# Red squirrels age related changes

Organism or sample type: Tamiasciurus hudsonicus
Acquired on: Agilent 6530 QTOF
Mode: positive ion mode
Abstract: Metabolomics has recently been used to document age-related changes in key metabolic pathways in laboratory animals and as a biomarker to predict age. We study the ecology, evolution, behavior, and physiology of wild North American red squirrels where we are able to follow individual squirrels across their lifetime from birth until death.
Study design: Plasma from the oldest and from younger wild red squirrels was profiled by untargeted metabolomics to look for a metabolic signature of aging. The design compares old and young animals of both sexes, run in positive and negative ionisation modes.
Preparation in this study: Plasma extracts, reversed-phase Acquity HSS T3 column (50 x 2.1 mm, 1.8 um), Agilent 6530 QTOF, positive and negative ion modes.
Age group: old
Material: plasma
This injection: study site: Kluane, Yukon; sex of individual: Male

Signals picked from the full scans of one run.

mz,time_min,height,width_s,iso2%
534.353,22.19,9.6e3,4,-
995.610,22.19,8.2e3,3,-
515.309,22.19,6.7e3,3,-
774.979,22.19,4.6e3,4,-
777.968,22.19,4.3e3,3,-
269.247,22.19,3.2e3,3,-
323.255,22.20,1.7e4,6,-
527.308,22.20,1.7e4,4,-
283.262,22.20,1.1e4,7,-
528.306,22.20,4.5e3,4,-
535.334,22.20,3.5e3,5,-
537.296,22.20,3.4e3,4,-
454.293,22.21,9.7e3,3,-
786.975,22.21,7.0e3,4,-
470.419,22.21,3.8e3,5,-
536.801,22.21,3.4e3,3,-
530.317,22.22,1.3e4,2,-
463.305,22.22,4.0e3,5,-
393.233,22.22,4.0e3,4,-
801.980,22.22,3.9e3,5,-
288.634,22.23,1.0e4,5,-
415.213,22.23,8.8e3,3,-
289.634,22.23,4.8e3,5,-
287.633,22.23,4.4e3,6,-
507.330,22.23,7.0e3,5,-
604.295,22.23,3.3e3,5,-
258.624,22.23,3.1e3,6,-
303.195,22.24,5.2e3,3,-
530.323,22.25,1.3e4,3,19
415.319,22.25,1.3e4,3,-
437.305,22.25,6.6e3,3,-
299.256,22.25,6.4e3,5,-
480.339,22.25,5.2e3,3,-
143.959,22.26,1.8e4,5,-
84.960,22.26,1.7e4,4,-
184.985,22.26,1.4e4,5,42
457.293,22.26,1.3e4,3,-
387.251,22.26,1.3e4,2,-
292.655,22.26,9.6e3,3,-
595.382,22.26,8.9e3,4,-
145.954,22.26,7.6e3,5,-
309.240,22.26,7.4e3,3,-
331.225,22.26,6.4e3,3,-
99.970,22.26,6.3e3,5,-
141.960,22.26,6.3e3,4,-
140.995,22.26,5.4e3,5,-
365.268,22.26,5.3e3,3,-
485.324,22.26,4.8e3,2,-
357.239,22.26,4.0e3,3,-
347.258,22.26,3.7e3,3,-
590.423,22.26,3.5e3,4,-
305.246,22.26,3.2e3,3,-
333.241,22.26,3.2e3,4,-
639.407,22.27,8.2e3,4,-
504.311,22.27,7.4e3,4,-
329.177,22.27,5.4e3,3,-
510.353,22.27,4.5e3,3,-
466.308,22.27,4.3e3,3,-
678.474,22.27,3.3e3,4,-
634.453,22.27,3.3e3,3,-
592.334,22.28,5.9e3,2,-
727.460,22.28,5.9e3,3,-
525.299,22.28,1.1e4,3,-
524.801,22.28,1.1e4,6,-
276.634,22.28,9.7e3,8,-
765.986,22.28,9.3e3,2,-
297.148,22.28,7.1e3,2,-
771.479,22.28,6.3e3,4,-
683.434,22.28,6.2e3,4,-
277.632,22.28,4.5e3,4,-
774.975,22.28,4.0e3,2,-
298.146,22.28,3.8e3,2,-
522.798,22.28,3.6e3,3,-
523.800,22.28,3.0e3,5,-
772.470,22.29,9.0e3,5,-
276.632,22.29,6.3e3,4,-
770.965,22.29,4.7e3,5,-
996.661,22.33,3.2e3,4,-
949.627,22.33,1.7e4,3,19
775.987,22.33,4.5e3,3,-
971.612,22.33,4.4e3,3,-
537.311,22.33,3.3e3,3,-
975.644,22.34,7.2e3,4,21
480.312,22.35,1.8e4,3,-
787.988,22.35,7.5e3,3,-
796.974,22.35,4.4e3,3,-
468.348,22.35,4.2e3,2,-
277.635,22.35,3.2e3,5,-
550.311,22.36,6.3e3,2,-
812.995,22.36,6.0e3,3,-
549.810,22.36,5.2e3,4,-
476.280,22.36,3.2e3,5,-
821.981,22.36,3.1e3,3,-
565.330,22.37,1.1e4,4,-
301.642,22.37,1.0e4,4,-
526.299,22.37,7.6e3,3,-
574.319,22.37,5.6e3,4,-
302.641,22.37,4.1e3,3,-
300.643,22.37,3.2e3,3,-
534.355,22.38,1.5e4,3,-
